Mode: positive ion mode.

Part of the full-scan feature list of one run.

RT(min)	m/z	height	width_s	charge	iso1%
11.27	177.055	5.1e0	9	-	-
11.29	153.128	1.4e1	29	-	-
11.29	201.969	8.1e0	14	-	-
11.29	100.298	6.4e0	6	-	-
11.31	118.961	1.1e1	10	-	-
11.31	131.971	8.1e0	6	-	-
11.31	176.954	7.1e0	9	-	-
11.31	106.902	7.1e0	13	-	-
11.31	103.080	6.8e0	8	-	-
11.31	330.866	5.1e0	7	-	-
11.32	112.960	2.4e1	12	-	-
11.32	125.969	2.2e1	10	-	-
11.32	121.962	7.1e0	4	-	-
11.32	108.908	6.1e0	10	-	-
11.36	102.094	1.0e1	10	-	-
11.36	171.146	7.1e0	11	-	-
11.36	165.988	6.1e0	10	-	-
11.36	215.888	5.1e0	9	-	-
11.38	114.961	2.3e1	18	-	-
11.38	119.956	2.2e1	10	-	-
11.38	111.972	8.1e0	21	-	-
11.38	100.567	6.0e0	11	-	-
11.41	181.928	1.6e1	12	-	-
11.41	116.963	1.1e1	7	-	-
11.41	179.069	9.2e0	8	-	-
11.41	109.511	8.1e0	28	-	-
11.41	101.426	6.1e0	7	-	-
11.43	178.993	1.2e1	9	-	-
11.44	108.516	1.9e1	14	-	-
11.44	128.950	1.5e1	28	-	-
11.44	144.956	9.5e0	16	-	-
11.44	135.925	7.1e0	28	-	-
11.44	371.302	4.1e0	8	-	-
11.46	146.958	1.4e1	13	-	-
11.46	102.007	1.4e1	11	-	-
11.46	127.969	6.1e0	12	-	-
11.48	223.986	1.2e1	5	-	-
11.48	211.424	8.1e0	9	-	-
11.49	245.879	2.5e1	14	-	-
11.49	184.928	1.6e1	8	-	-
11.49	128.032	1.2e1	30	-	-
11.49	127.963	5.1e0	10	-	-
11.49	439.745	4.1e0	7	-	-
11.51	102.506	2.1e1	37	-	-
11.51	153.960	1.8e1	27	-	-
11.51	247.876	9.1e0	6	-	-
11.53	149.934	2.3e1	51	-	-
11.53	112.517	1.7e1	9	-	-
11.53	186.920	1.1e1	9	-	-
11.55	144.981	1.7e1	10	-	-
11.55	125.962	1.5e1	7	-	-
11.55	103.961	1.4e1	10	-	-
11.55	179.073	9.1e0	5	-	-
11.56	135.970	2.0e1	8	-	-
11.56	149.021	8.1e0	11	-	-
11.58	291.883	1.5e1	8	-	-
11.60	250.861	1.5e1	12	-	-
11.61	297.079	1.7e1	32	-	-
11.61	185.986	1.5e1	8	-	-
11.61	102.961	1.0e1	13	-	-
11.63	146.959	1.2e1	7	-	-
11.66	101.115	7.1e0	9	-	-
11.66	110.016	7.1e0	10	-	-
11.68	112.960	1.9e1	14	-	-
11.68	284.912	1.3e1	13	-	-
11.70	204.137	9.6e0	8	-	-
11.72	128.950	1.0e1	6	-	-
11.73	116.965	1.9e1	11	-	-
11.73	223.984	1.3e1	11	-	-
11.73	159.967	1.1e1	19	-	-
11.73	177.054	1.0e1	8	-	-
11.75	178.986	1.3e1	11	-	-
11.75	244.888	1.2e1	11	-	-
11.75	126.959	9.1e0	9	-	-
11.77	109.969	1.6e1	23	-	-
11.77	293.884	1.1e1	11	-	-
11.77	100.386	7.7e0	9	-	-
11.77	149.983	4.1e0	13	-	-
11.78	108.906	1.0e1	16	-	-
11.78	100.258	9.6e0	7	-	-
11.78	211.435	7.1e0	9	-	-
11.80	181.925	2.2e1	19	-	-
11.80	252.856	1.4e1	7	-	-
11.80	185.991	1.2e1	5	-	-
11.80	127.960	5.1e0	9	-	-
11.82	256.909	1.3e1	14	-	-
11.83	149.023	1.6e1	5	-	-
11.83	114.078	4.1e0	6	-	-
11.85	154.963	1.8e1	5	-	-
11.85	258.892	1.2e1	10	-	-
11.85	223.989	1.0e1	10	-	-
11.85	102.092	8.9e0	13	-	-
11.87	130.968	1.0e1	8	-	-
11.89	174.954	6.1e0	6	-	-
11.90	111.973	1.4e1	5	-	-
11.90	109.515	1.2e1	11	-	-
11.90	244.884	1.0e1	6	-	-
11.92	140.950	2.2e1	15	-	-
11.92	125.966	2.0e1	26	-	-
11.92	250.860	1.6e1	8	-	-
11.92	113.015	1.0e1	7	-	-
11.94	135.970	2.2e1	22	-	-
11.94	114.959	2.1e1	8	-	-
11.94	188.974	1.1e1	9	-	-
11.94	111.965	8.1e0	9	-	-
11.94	215.888	6.1e0	5	-	-
11.95	282.275	1.6e1	8	-	-
11.95	153.957	1.4e1	7	-	-
11.97	100.958	2.3e1	9	-	-
11.97	185.919	2.2e1	21	-	-
11.97	119.958	2.1e1	18	-	-
11.97	116.966	1.9e1	10	-	-
11.99	118.961	9.1e0	34	-	-
12.00	153.127	1.5e1	11	-	-
12.00	267.891	1.4e1	7	-	-
12.02	124.962	1.1e1	15	-	-
12.04	128.028	1.1e1	17	-	-
12.06	103.963	1.2e1	11	-	-
12.06	498.397	1.2e1	18	-	-
12.06	108.909	1.1e1	7	-	-
12.06	153.123	9.8e0	9	-	-
12.07	454.366	2.4e1	7	-	-
12.07	291.887	2.0e1	9	-	-
12.07	379.308	1.7e1	8	-	-
12.07	184.927	1.6e1	6	-	-
12.09	396.327	2.5e1	9	-	-
12.09	391.273	1.4e1	8	-	-
12.09	100.083	1.0e1	9	-	-
12.09	283.849	6.1e0	7	-	-
12.11	153.955	1.2e1	12	-	-
12.11	128.951	1.1e1	10	-	-
12.11	108.904	9.1e0	11	-	-
12.11	128.032	8.9e0	8	-	-
12.11	161.967	6.1e0	7	-	-
12.12	156.990	1.3e1	12	-	-
12.12	102.009	1.0e1	8	-	-
12.14	250.866	1.6e1	8	-	-
12.14	281.048	1.4e1	24	-	-
12.14	186.923	1.0e1	8	-	-
12.14	246.870	9.1e0	9	-	-
12.14	260.890	7.1e0	5	-	-
12.16	313.906	1.3e1	28	-	-
12.16	119.955	1.3e1	8	-	-
12.17	108.517	1.4e1	8	-	-
12.19	114.966	1.6e1	9	-	-
12.19	102.509	9.1e0	6	-	-
12.21	113.012	1.9e1	5	-	-
12.21	295.879	1.2e1	11	-	-
12.21	112.515	1.1e1	8	-	-
12.23	250.861	1.6e1	5	-	-
12.23	293.887	1.5e1	15	-	-
12.23	108.963	1.4e1	10	-	-
12.26	223.984	1.5e1	19	-	-
12.26	613.402	7.1e0	5	-	-
12.28	291.891	1.8e1	8	-	-
12.28	153.962	1.4e1	11	-	-
12.28	100.462	5.2e0	8	-	-
12.29	142.990	2.4e1	20	-	-
12.29	154.964	1.9e1	7	-	-
12.29	185.987	1.4e1	14	-	-
12.29	171.147	1.3e1	9	-	-
12.31	119.958	1.7e1	11	-	-
12.31	183.925	1.5e1	10	-	-
12.31	128.028	1.3e1	8	-	-
12.31	102.128	7.5e0	8	-	-
12.33	245.878	2.2e1	23	-	-
12.33	183.919	9.1e0	14	-	-
12.33	100.604	6.3e0	7	-	-
12.36	142.961	1.4e1	5	-	-
12.38	185.923	1.7e1	35	-	-
12.38	144.959	1.1e1	7	-	-
12.38	391.285	1.0e1	5	-	-
12.38	102.969	5.1e0	5	-	-
12.38	263.882	5.1e0	9	-	-
12.40	170.092	5.1e0	13	-	-
12.41	119.961	2.1e1	6	-	-
12.41	186.922	1.2e1	10	-	-
12.43	102.091	1.1e1	20	-	-
12.43	267.894	1.0e1	11	-	-
12.43	157.996	7.3e0	9	-	-
12.45	281.049	1.1e1	3	-	-
12.45	256.910	1.1e1	17	-	-
12.46	250.863	2.0e1	22	-	-
12.46	156.990	1.3e1	6	-	-
12.46	106.906	9.7e0	7	-	-
12.46	130.964	6.1e0	8	-	-
12.46	221.085	4.1e0	8	-	-
12.48	111.970	1.1e1	10	-	-
12.50	100.711	6.1e0	5	-	-
12.51	556.445	1.2e1	8	-	-
12.51	171.149	1.0e1	19	-	-
12.53	102.506	2.0e1	103	-	-
12.53	391.277	1.6e1	11	-	-
12.53	100.191	9.1e0	7	-	-
12.55	140.951	1.9e1	28	-	-
12.55	124.958	1.3e1	10	-	-
12.55	133.931	9.1e0	13	-	-
12.57	101.068	2.4e1	10	-	-
12.57	113.013	1.5e1	6	-	-
12.57	298.081	7.1e0	8	-	-
12.58	187.924	2.2e1	77	-	-
12.58	103.960	1.5e1	19	-	-
12.58	181.921	1.1e1	19	-	-
12.58	278.045	9.1e0	8	-	-
12.58	454.378	5.1e0	5	-	-
12.60	297.080	1.9e1	10	-	-
12.60	184.926	1.5e1	9	-	-
12.60	223.062	1.1e1	6	-	-
12.60	183.927	9.1e0	4	-	-
12.62	114.962	1.8e1	5	-	-
12.62	137.960	1.7e1	9	-	-
12.62	223.984	1.5e1	5	-	-
12.62	108.902	8.0e0	11	-	-
12.63	158.963	2.5e1	29	-	-
12.63	219.992	1.9e1	9	-	-
12.65	154.966	2.0e1	23	-	-
12.65	125.962	1.5e1	14	-	-
12.65	383.072	1.3e1	8	-	-
12.65	556.436	8.1e0	14	-	-
12.65	150.030	8.1e0	9	-	-
12.65	110.972	7.5e0	5	-	-
12.67	114.959	1.9e1	8	-	-
12.67	281.049	1.3e1	6	-	-
12.67	468.377	1.0e1	13	-	-
12.67	111.966	8.1e0	6	-	-
12.67	109.512	8.1e0	46	-	-
12.67	396.334	5.6e0	11	-	-
12.68	128.958	7.1e0	5	-	-
12.70	102.091	1.3e1	7	-	-
12.70	284.914	1.2e1	13	-	-
12.70	185.986	1.0e1	6	-	-
12.70	100.802	9.6e0	8	-	-
12.70	161.972	9.3e0	9	-	-
12.70	108.908	7.1e0	8	-	-
12.72	112.959	1.3e1	11	-	-
12.72	189.925	1.1e1	10	-	-
12.74	149.934	2.5e1	24	-	-
12.74	289.881	5.1e0	7	-	-
12.75	100.274	1.1e1	6	-	-
12.77	223.989	2.2e1	11	-	-
12.77	128.032	1.1e1	13	-	-
12.77	135.927	6.1e0	8	-	-
12.79	137.963	2.4e1	28	-	-
12.79	313.904	1.6e1	6	-	-
12.79	102.955	8.1e0	7	-	-
12.79	187.988	7.7e0	8	-	-
12.80	185.920	1.5e1	14	-	-
12.82	106.907	1.4e1	6	-	-
12.84	250.861	2.0e1	13	-	-
12.84	306.890	9.1e0	6	-	-
12.84	108.960	9.1e0	14	-	-
12.84	116.955	8.0e0	10	-	-
12.87	291.890	1.8e1	10	-	-
12.89	283.262	1.5e1	11	-	-
12.89	112.517	1.3e1	15	-	-
12.89	153.962	1.1e1	18	-	-
12.89	396.340	7.1e0	8	-	-
12.92	109.969	1.0e1	13	-	-
12.94	295.884	1.0e1	7	-	-
12.96	223.985	2.3e1	9	-	-
12.96	178.992	1.0e1	10	-	-
12.96	110.974	1.0e1	6	-	-
12.97	252.859	2.2e1	24	-	-
12.97	135.968	1.4e1	7	-	-
12.97	109.512	1.3e1	9	-	-
12.97	389.820	7.1e0	8	-	-
12.99	106.906	1.4e1	27	-	-
12.99	244.882	1.4e1	10	-	-
12.99	281.047	1.2e1	6	-	-
12.99	116.965	1.0e1	10	-	-
12.99	155.966	5.1e0	12	-	-
13.01	250.866	2.3e1	27	-	-
13.01	154.966	1.8e1	12	-	-
13.01	263.889	1.0e1	7	-	-
13.01	102.967	7.1e0	4	-	-
13.02	241.881	2.4e1	15	-	-
13.02	119.957	1.5e1	9	-	-
13.02	144.958	9.2e0	6	-	-
13.02	144.987	8.0e0	6	-	-
13.02	172.992	7.1e0	8	-	-
13.04	125.966	1.3e1	9	-	-
13.04	149.026	1.2e1	12	-	-
13.04	159.967	4.1e0	9	-	-
13.06	113.014	1.7e1	10	-	-
13.08	149.021	1.4e1	16	-	-
13.08	101.329	5.1e0	10	-	-
13.09	121.953	8.1e0	11	-	-
13.11	103.960	1.1e1	7	-	-
13.11	133.936	9.1e0	26	-	-
13.11	223.055	6.1e0	11	-	-
13.13	272.884	1.1e1	8	-	-
13.13	256.906	1.0e1	9	-	-
13.14	158.959	2.1e1	11	-	-
13.16	114.959	1.6e1	5	-	-
13.16	186.925	1.5e1	7	-	-
13.16	100.059	1.2e1	10	-	-
13.16	155.975	7.0e0	10	-	-
13.18	223.989	2.0e1	27	-	-
13.18	119.960	1.7e1	16	-	-
13.18	133.929	1.3e1	14	-	-
13.18	440.348	8.1e0	11	-	-
13.21	149.937	1.9e1	12	-	-
13.21	112.517	1.7e1	8	-	-
13.21	144.960	1.0e1	6	-	-
13.21	156.992	9.1e0	7	-	-
13.21	128.950	6.3e0	5	-	-
13.23	570.454	1.3e1	10	-	-
13.23	244.886	1.2e1	7	-	-
13.23	248.867	9.5e0	3	-	-
13.23	100.569	6.9e0	8	-	-
13.23	159.958	6.1e0	10	-	-
13.23	165.984	5.1e0	11	-	-
13.25	252.856	1.7e1	17	-	-
13.25	281.051	1.2e1	9	-	-
13.25	702.523	1.1e1	11	-	-
13.26	135.969	2.3e1	9	-	-
13.26	391.280	1.6e1	8	-	-
13.26	116.965	1.2e1	8	-	-
13.28	153.953	1.1e1	13	-	-
13.28	100.143	9.3e0	6	-	-
13.30	141.987	1.6e1	10	-	-
13.31	146.950	7.1e0	9	-	-
13.33	246.875	9.0e0	9	-	-
13.36	189.926	9.1e0	14	-	-
13.36	100.100	7.3e0	12	-	-
13.38	114.964	1.5e1	11	-	-
13.40	392.282	7.1e0	6	-	-
13.42	149.020	1.4e1	10	-	-
13.42	760.547	6.1e0	13	-	-
13.43	158.964	1.9e1	14	-	-
13.45	291.886	2.1e1	17	-	-
13.47	487.286	1.8e1	7	-	-
13.47	109.514	7.1e0	9	-	-
13.48	135.925	8.1e0	11	-	-
13.48	100.375	6.1e0	9	-	-
13.50	153.129	1.2e1	20	-	-
13.50	102.093	1.2e1	24	-	-
13.52	640.285	1.7e1	8	-	-
13.52	111.120	1.4e1	6	-	-
13.52	223.068	7.6e0	7	-	-
13.52	105.958	6.1e0	11	-	-
13.53	108.515	1.9e1	27	-	-
13.53	199.173	1.4e1	6	-	-
13.53	103.957	1.3e1	6	-	-
13.53	246.880	9.6e0	9	-	-
13.55	135.971	1.8e1	5	-	-
13.55	335.274	8.1e0	10	-	-
13.57	125.965	8.1e0	8	-	-
13.57	102.074	5.9e0	9	-	-
13.59	403.230	1.3e1	5	-	-
13.59	482.406	1.0e1	6	-	-
13.59	112.961	9.1e0	9	-	-
13.59	615.483	7.1e0	5	-	-
13.60	487.295	1.3e1	12	-	-
13.62	158.960	1.8e1	14	-	-
13.62	186.922	8.1e0	10	-	-
13.62	112.956	6.1e0	9	-	-
13.64	137.963	1.6e1	13	-	-
13.64	291.890	1.6e1	6	-	-
13.64	730.546	1.0e1	7	-	-
13.64	100.474	7.1e0	10	-	-
13.65	484.386	9.1e0	13	-	-
13.65	644.480	5.1e0	9	-	-
13.69	272.881	7.1e0	7	-	-
13.69	153.954	6.1e0	9	-	-
13.70	641.466	1.3e1	5	-	-
13.70	128.031	1.0e1	11	-	-
13.72	119.963	1.3e1	16	-	-
13.72	281.047	1.2e1	9	-	-
13.74	149.025	1.4e1	12	-	-
13.74	391.814	1.2e1	6	-	-
13.74	177.058	6.1e0	12	-	-
13.74	673.284	5.1e0	10	-	-
13.76	154.962	1.1e1	11	-	-
13.76	118.958	6.1e0	6	-	-
13.79	111.967	1.0e1	10	-	-
13.81	245.876	2.4e1	11	-	-
13.81	112.518	1.7e1	13	-	-
13.81	804.600	1.5e1	8	-	-
13.82	114.957	1.6e1	18	-	-
13.82	356.383	1.1e1	7	-	-
13.86	760.562	1.6e1	7	-	-
13.86	185.919	1.1e1	9	-	-
13.88	468.387	2.1e1	12	-	-
13.88	284.902	1.4e1	9	-	-
13.88	189.927	1.2e1	8	-	-
13.88	124.959	1.0e1	13	-	-
13.88	135.929	6.1e0	22	-	-
13.89	149.021	1.5e1	16	-	-
13.89	729.526	9.1e0	15	-	-
13.91	672.518	2.4e1	10	-	-
13.91	291.886	2.1e1	19	-	-
13.91	641.484	1.9e1	15	-	-
13.91	297.083	1.5e1	9	-	-
13.91	119.958	1.2e1	9	-	-
13.91	408.373	1.2e1	10	-	-
13.91	878.630	5.4e0	12	-	-
13.93	391.282	1.6e1	15	-	-
13.93	440.352	1.5e1	9	-	-
13.93	686.524	1.4e1	9	-	-
